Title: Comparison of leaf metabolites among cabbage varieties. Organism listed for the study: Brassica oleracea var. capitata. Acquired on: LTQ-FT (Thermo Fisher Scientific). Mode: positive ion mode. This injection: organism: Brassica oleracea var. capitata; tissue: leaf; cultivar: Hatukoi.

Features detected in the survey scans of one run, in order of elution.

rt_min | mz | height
6.37 | 475.176 | 2.4e4
6.37 | 441.100 | 2.0e4
6.40 | 276.114 | 5.8e4
6.40 | 1045.385 | 4.1e4
6.40 | 490.195 | 2.0e4
6.40 | 723.181 | 1.9e4
6.40 | 489.186 | 1.7e4
6.43 | 1027.354 | 6.0e4
6.43 | 505.176 | 5.5e4
6.43 | 543.132 | 5.2e4
6.43 | 458.181 | 5.1e4
6.43 | 364.269 | 2.7e4
6.43 | 523.186 | 2.7e4
6.43 | 377.041 | 2.6e4
6.43 | 705.185 | 2.5e4
6.43 | 380.022 | 1.1e4
6.45 | 503.208 | 5.9e4
6.45 | 684.255 | 5.7e4
6.45 | 490.161 | 5.4e4
6.45 | 652.229 | 4.8e4
6.45 | 832.293 | 4.7e4
6.45 | 1369.466 | 3.1e4
6.45 | 1174.407 | 3.0e4
6.45 | 864.320 | 2.9e4
6.45 | 1386.495 | 2.9e4
6.45 | 685.209 | 2.0e4
6.45 | 702.282 | 1.8e4
6.49 | 490.170 | 5.4e4
6.49 | 1178.385 | 2.0e4
6.49 | 490.190 | 1.5e4
6.52 | 666.245 | 3.8e4
6.52 | 148.060 | 1.9e4
6.52 | 1044.313 | 1.1e4
6.55 | 380.032 | 6.1e4
6.55 | 606.187 | 6.0e4
6.55 | 360.146 | 5.8e4
6.55 | 360.141 | 5.5e4
6.55 | 846.309 | 4.0e4
6.55 | 381.070 | 3.7e4
6.55 | 702.234 | 3.0e4
